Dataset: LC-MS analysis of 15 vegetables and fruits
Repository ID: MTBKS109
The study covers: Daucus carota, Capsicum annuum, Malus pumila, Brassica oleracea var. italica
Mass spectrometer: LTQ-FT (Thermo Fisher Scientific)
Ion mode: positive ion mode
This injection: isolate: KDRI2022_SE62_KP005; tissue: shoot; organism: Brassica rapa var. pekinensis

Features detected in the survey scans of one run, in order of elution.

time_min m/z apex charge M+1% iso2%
30.57 385.196 7.9e3 - - -
30.57 318.164 4.9e3 - - -
30.64 711.197 4.2e4 1 28 -
30.64 344.103 1.6e4 - - -
30.64 685.343 1.2e4 2 70 -
30.64 523.201 7.1e3 - - -
30.71 555.312 2.5e4 - - -
30.71 729.208 2.1e4 1 37 -
30.71 758.209 1.8e4 - - -
30.71 240.050 8.2e3 - - -
30.77 422.165 3.7e4 - - -
30.77 529.222 2.4e4 - - -
30.77 243.086 2.1e4 - - -
30.77 233.149 1.6e4 - - -
30.77 962.241 1.1e4 - - -
30.77 516.133 7.6e3 - - -
30.83 203.139 1.6e4 - - -
30.83 481.203 1.5e4 - - -
30.83 460.275 1.4e4 - - -
30.94 774.349 3.3e4 - - -
30.94 417.233 1.6e4 - - -
30.94 980.798 7.2e3 - - -
30.94 437.347 4.6e3 - - -
31.03 681.308 2.5e4 - - -
31.03 575.265 1.4e4 - - -
31.03 360.213 1.2e4 - - -
31.03 320.124 8.9e3 - - -
31.12 355.197 1.4e4 - - -
31.12 570.277 1.0e4 - - -
31.12 330.202 7.9e3 - - -
31.12 145.049 7.3e3 - - -
31.12 332.218 5.0e3 - - -
31.21 503.186 4.9e4 1 24 -
31.21 524.116 3.2e4 - - -
31.21 324.107 2.5e4 - - -
31.21 462.106 1.5e4 - - -
31.21 429.115 1.4e4 - - -
31.21 1124.104 5.9e3 - - -
31.21 227.982 4.9e3 - - -
31.30 392.148 4.7e4 1 14 -
31.30 390.132 2.5e4 - - -
31.40 584.204 5.4e4 - - -
31.40 229.154 3.3e4 - - -
31.40 312.191 1.5e4 - - -
31.40 747.085 1.4e4 - - -
31.40 613.798 1.1e4 - - -
31.48 261.144 2.8e4 - - -
31.48 247.129 2.1e4 - - -
31.48 533.181 1.3e4 - - -
31.55 315.154 4.4e4 - - -
31.55 158.081 3.9e4 - - -
31.55 465.189 1.6e4 - - -
31.55 335.145 1.1e4 - - -
31.55 545.148 9.8e3 - - -
31.61 776.143 1.1e4 - - -
31.61 959.669 8.9e3 - - -
31.61 524.047 7.3e3 - - -
31.61 307.112 7.0e3 - - -
31.61 440.149 6.8e3 - - -
31.61 673.629 5.0e3 - - -
31.67 967.411 9.8e3 - - -
31.67 615.793 9.0e3 - - -
31.67 676.603 7.0e3 - - -
31.67 308.079 4.8e3 - - -
31.74 341.133 1.4e4 - - -
31.74 346.196 8.8e3 - - -
31.74 330.165 8.8e3 - - -
31.74 675.326 4.8e3 - - -
31.80 399.131 3.1e4 - - -
31.80 292.121 7.6e3 - - -
31.88 544.260 5.1e4 - - -
31.88 444.188 2.1e4 - - -
31.88 482.176 1.7e4 - - -
31.88 485.119 1.3e4 - - -
31.88 510.195 1.1e4 - - -
31.88 326.206 5.6e3 - - -
31.88 389.204 5.1e3 - - -
31.95 314.207 2.6e4 - - -
31.95 290.105 8.7e3 - - -
32.03 483.018 5.0e4 1 19 21
32.03 426.028 4.8e4 1 14 17
32.03 288.191 2.6e4 - - -
32.03 733.136 2.5e4 - - -
32.03 433.130 1.9e4 - - -
32.03 813.090 1.8e4 - - -
32.03 508.073 1.7e4 - - -
32.03 1082.246 1.4e4 - - -
32.03 410.053 1.2e4 - - -
32.03 361.027 1.2e4 - - -
32.03 777.134 1.1e4 - - -
32.03 339.190 1.1e4 - - -
32.03 477.120 1.0e4 - - -
32.03 325.210 8.3e3 - - -
32.03 146.063 8.2e3 - - -
32.03 748.091 7.1e3 - - -
32.03 482.014 5.9e3 - - -
32.10 809.188 1.7e4 - - -
32.10 846.080 1.7e4 - - -
32.10 749.103 1.2e4 - - -
32.10 313.070 1.1e4 - - -
32.10 198.185 1.1e4 - - -
32.10 467.047 1.1e4 - - -
32.10 553.151 6.6e3 - - -
32.10 346.071 6.2e3 - - -
32.10 348.175 6.0e3 - - -
32.15 443.250 3.1e4 - - -
32.15 629.305 1.7e4 - - -
32.15 501.160 1.0e4 - - -
32.15 394.163 9.3e3 - - -
32.15 680.838 6.1e3 - - -
32.20 498.581 4.0e4 3 92 -
32.20 281.099 2.7e4 - - -
32.20 462.106 2.5e4 1 19 -
32.20 438.099 1.6e4 - - -
32.20 747.870 1.0e4 - - -
32.20 445.267 6.9e3 - - -
32.26 414.186 4.4e4 - - -
32.26 514.287 1.5e4 - - -
32.26 302.207 6.3e3 - - -
32.32 229.154 5.6e4 1 10 -
32.32 401.221 5.6e4 - - -
32.32 332.181 1.6e4 - - -
32.32 319.140 8.8e3 - - -
32.32 613.683 6.6e3 - - -
32.32 675.324 4.9e3 - - -
32.32 279.158 4.8e3 - - -
32.40 597.276 2.5e4 - - -
32.40 543.265 1.7e4 - - -
32.40 394.112 1.5e4 - - -
32.40 392.148 1.2e4 - - -
32.40 458.177 8.7e3 - - -
32.40 390.132 6.8e3 - - -
32.48 391.111 3.5e4 - - -
32.48 660.181 3.4e4 - - -
32.48 699.360 3.0e4 2 77 -
32.48 670.234 2.7e4 - - -
32.48 207.076 1.6e4 - - -
32.48 502.148 1.2e4 - - -
32.48 369.129 1.0e4 - - -
32.48 454.128 9.1e3 - - -
32.48 390.186 8.0e3 - - -
32.48 430.180 6.0e3 - - -
32.48 195.087 5.3e3 - - -
32.48 638.121 5.1e3 - - -
32.55 567.192 2.3e4 - - -
32.55 474.171 1.8e4 - - -
32.55 599.291 1.2e4 - - -
32.64 445.210 2.9e4 - - -
32.64 467.060 1.4e4 - - -
32.64 436.342 1.1e4 - - -
32.72 342.175 5.1e4 1 13 -
32.72 572.152 1.1e4 - - -
32.72 422.060 9.5e3 - - -
32.72 318.165 9.3e3 - - -
32.72 572.291 4.5e3 - - -
32.72 344.099 4.5e3 - - -
32.79 443.094 2.9e4 - - -
32.79 751.365 1.8e4 - - -
32.79 427.120 1.5e4 - - -
32.79 379.123 1.5e4 - - -
32.79 449.107 1.2e4 - - -
32.79 670.711 8.2e3 - - -
32.79 613.693 7.0e3 - - -
32.87 243.086 4.9e4 - - -
32.87 231.170 2.2e4 - - -
32.87 294.145 1.9e4 - - -
32.87 397.133 1.8e4 - - -
32.87 292.120 1.3e4 - - -
32.87 613.800 9.8e3 - - -
32.87 405.138 7.9e3 - - -
32.93 688.373 3.3e4 - - -
32.93 376.171 1.5e4 - - -
32.93 531.164 1.0e4 - - -
33.02 690.336 1.8e4 - - -
33.02 403.217 8.6e3 - - -
33.08 342.103 6.2e4 1 15 -
33.08 261.144 2.4e4 - - -
33.08 585.324 1.7e4 - - -
33.18 307.168 3.9e4 - - -
33.18 324.093 2.3e4 - - -
33.18 962.240 9.5e3 - - -
33.18 841.126 6.0e3 - - -
33.18 611.601 4.9e3 - - -
33.25 689.327 1.4e4 - - -
33.25 454.116 1.3e4 - - -
33.25 645.308 1.2e4 - - -
33.34 441.233 4.0e4 1 22 -
33.34 786.163 3.1e4 1 35 -
33.34 615.334 2.4e4 - - -
33.34 332.123 1.3e4 - - -
33.34 406.134 1.3e4 - - -
33.34 468.132 1.1e4 - - -
33.34 393.584 9.4e3 - - -
33.43 475.240 1.7e4 - - -
33.43 454.020 7.3e3 - - -
33.50 354.118 3.9e4 - - -
33.50 656.361 3.0e4 - - -
33.50 598.082 2.3e4 1 34 -
33.50 372.128 2.2e4 - - -
33.50 726.223 2.1e4 1 38 -
33.50 393.058 1.7e4 - - -
33.50 312.107 1.3e4 - - -
33.50 329.133 1.0e4 - - -
33.50 437.116 1.0e4 - - -
33.50 531.128 8.7e3 - - -
33.50 326.143 8.6e3 - - -
33.50 377.084 7.8e3 - - -
33.50 496.054 6.4e3 - - -
33.50 163.038 4.9e3 - - -
33.59 981.247 4.4e4 1 48 -
33.59 374.228 3.7e4 - - -
33.59 877.222 3.4e4 - - -
33.59 349.150 2.4e4 - - -
33.59 267.133 1.0e4 - - -
33.59 498.178 8.7e3 - - -
33.69 528.094 1.6e4 - - -
33.69 431.111 1.6e4 - - -
33.69 602.203 1.1e4 - - -
33.69 328.138 7.5e3 - - -
33.69 269.059 4.6e3 - - -
33.74 273.097 2.0e4 - - -
33.74 452.176 2.0e4 - - -
33.74 627.330 1.8e4 - - -
33.74 572.292 1.5e4 - - -
33.74 237.123 1.4e4 - - -
33.74 461.225 7.8e3 - - -
33.79 952.240 2.0e4 - - -
33.79 362.134 1.3e4 - - -
33.79 307.128 1.0e4 - - -
33.79 417.234 6.2e3 - - -
33.79 307.094 6.1e3 - - -
33.79 431.154 5.3e3 - - -
33.79 266.232 4.9e3 - - -
33.85 495.226 3.7e4 1 25 -
33.85 491.078 2.9e4 1 26 -
33.85 411.122 2.7e4 - - -
33.85 665.301 2.0e4 - - -
33.85 798.158 1.1e4 - - -
33.91 1129.318 2.7e4 - - -
33.91 639.238 1.6e4 - - -
34.06 673.634 1.5e4 - - -
34.14 748.639 5.2e4 - - -
34.14 843.093 5.1e4 - - -
34.14 612.640 4.7e4 - - -
34.14 674.480 4.4e4 - - -
34.14 967.412 2.6e4 - - -
34.14 610.565 2.5e4 - - -
34.14 613.688 2.3e4 - - -
34.14 846.058 2.2e4 - - -
34.14 611.600 1.2e4 - - -
34.22 595.372 5.9e4 - - -
34.22 750.202 5.7e4 - - -
34.22 919.245 5.2e4 - - -
34.22 964.821 4.9e4 - - -
34.22 671.959 4.3e4 - - -
34.22 231.170 4.1e4 - - -
34.22 615.792 3.1e4 - - -
34.22 670.703 2.7e4 - - -
34.22 676.595 2.4e4 - - -
34.38 487.143 2.9e4 - - -
34.45 685.243 4.4e4 - - -
34.45 457.074 4.4e4 - - -
34.45 436.144 1.9e4 - - -
34.45 586.309 1.7e4 - - -
34.45 484.054 1.1e4 - - -
34.45 455.101 7.5e3 - - -
34.51 427.063 6.0e4 - - -
34.51 353.086 5.4e4 - - -
34.51 712.684 5.2e4 - - -
34.51 747.856 4.8e4 - - -
34.51 855.620 4.2e4 - - -
34.51 664.315 3.1e4 - - -
34.51 411.088 2.1e4 - - -
34.51 669.270 1.7e4 - - -
34.58 452.149 1.7e4 - - -
34.58 269.102 9.6e3 - - -
34.58 325.210 7.6e3 - - -
34.65 341.122 2.7e4 - - -
34.65 376.160 2.3e4 - - -
34.65 394.112 1.5e4 - - -
34.65 587.150 1.3e4 - - -
34.65 699.002 1.0e4 - - -
34.65 694.337 9.8e3 - - -
34.74 436.342 1.2e4 - - -
34.74 391.159 4.7e3 - - -
34.83 389.157 6.2e4 - - -
34.83 555.291 3.4e4 - - -
34.83 373.183 3.2e4 - - -
34.83 848.195 2.8e4 1 40 -
34.83 351.201 1.9e4 - - -
34.83 440.249 5.9e3 - - -
34.91 227.983 4.5e3 - - -
35.06 367.095 1.8e4 1 25 -
35.06 932.182 1.2e4 1 51 -
35.06 234.097 9.6e3 - - -
35.13 344.182 2.2e4 - - -
35.13 959.683 1.1e4 - - -
35.13 353.116 1.0e4 - - -
35.13 1120.602 1.0e4 - - -
35.13 546.016 9.5e3 - - -
35.13 469.093 7.8e3 - - -
35.13 351.101 6.8e3 - - -
35.13 204.087 6.4e3 - - -
35.13 195.088 5.4e3 - - -
35.13 488.077 4.9e3 - - -
35.22 1135.327 1.1e4 - - -
35.22 407.067 9.2e3 - - -
35.33 192.105 2.5e4 - - -
35.33 321.111 2.0e4 - - -
35.33 1152.344 1.7e4 - - -
35.33 265.154 1.6e4 - - -
35.33 1117.312 1.3e4 - - -
35.33 657.197 6.6e3 - - -
35.33 950.048 5.4e3 - - -
35.39 498.170 1.0e4 - - -
35.39 751.772 8.7e3 - - -
35.39 494.125 8.7e3 - - -
35.39 562.951 7.2e3 - - -
35.39 369.077 5.7e3 - - -
35.45 758.116 5.8e4 - - -
35.45 207.058 5.7e4 1 9 -
35.45 544.014 4.4e4 1 22 -
35.45 914.156 4.0e4 - - -
35.45 487.023 3.8e4 1 25 -
35.45 834.200 3.6e4 1 45 23
35.45 371.103 3.3e4 1 30 -
35.45 758.366 2.8e4 - - -
35.45 511.069 2.8e4 - - -
35.45 931.181 2.8e4 - - -
35.45 897.125 2.3e4 - - -
35.45 459.208 1.6e4 - - -
35.45 528.092 1.5e4 - - -
35.45 371.126 1.2e4 - - -
35.45 737.212 1.2e4 - - -
35.45 422.023 1.1e4 1 28 -
35.45 519.031 8.9e3 - - -
35.45 815.157 8.3e3 - - -
35.45 385.113 6.8e3 - - -
35.45 447.051 6.8e3 - - -
35.45 371.193 5.8e3 - - -
35.51 514.286 3.2e4 - - -
35.51 628.163 2.7e4 - - -
35.51 675.748 2.3e4 - - -
35.51 528.042 1.8e4 - - -
35.51 431.112 1.8e4 - - -
35.51 879.176 1.4e4 - - -
35.51 471.050 1.4e4 - - -
35.51 611.954 6.4e3 - - -
35.56 395.229 4.9e4 - - -
35.56 549.253 2.9e4 - - -
35.56 415.116 1.7e4 - - -
35.56 962.243 1.4e4 - - -
35.62 830.391 1.9e4 - - -
35.62 536.197 1.7e4 - - -
35.62 160.079 1.1e4 - - -
35.62 560.188 8.0e3 - - -
35.70 461.228 3.1e4 - - -
35.70 225.076 2.2e4 - - -
35.70 549.181 1.5e4 - - -
35.70 362.144 1.2e4 - - -
35.70 785.485 1.2e4 - - -
35.70 440.065 5.7e3 - - -
35.77 916.399 5.2e4 - - -
35.77 587.137 3.4e4 - - -
35.77 916.726 2.4e4 - - -
35.77 387.260 1.5e4 - - -
35.77 785.201 1.3e4 - - -
35.77 544.201 1.3e4 - - -
35.77 785.344 1.2e4 - - -
35.77 387.092 1.2e4 - - -
35.86 965.255 5.6e4 - - -
35.86 540.127 3.0e4 - - -
35.86 263.102 2.4e4 - - -
35.95 685.270 3.7e4 - - -
35.95 433.770 3.4e4 2 57 -
35.95 464.139 3.0e4 - - -
35.95 589.187 2.3e4 - - -
35.95 485.068 1.3e4 - - -
35.95 330.064 9.5e3 - - -
36.01 440.147 5.6e4 - - -
36.01 427.156 3.6e4 - - -
36.01 457.111 3.1e4 - - -
36.01 237.112 1.6e4 - - -
36.01 670.707 9.4e3 - - -
36.01 369.159 7.1e3 - - -
36.01 441.271 5.2e3 - - -
36.06 572.160 1.9e4 - - -
36.06 245.186 1.6e4 - - -
36.06 328.223 1.1e4 - - -
36.14 455.131 5.7e4 1 20 -
36.14 439.157 4.3e4 - - -
36.14 462.232 3.1e4 - - -
36.14 610.117 9.1e3 - - -
36.14 590.194 7.6e3 - - -
36.14 846.072 6.8e3 - - -
36.14 333.154 5.9e3 - - -
36.14 676.592 4.7e3 - - -
36.20 461.229 2.2e4 - - -
36.26 538.323 2.5e4 1 31 -
36.26 249.087 2.1e4 - - -
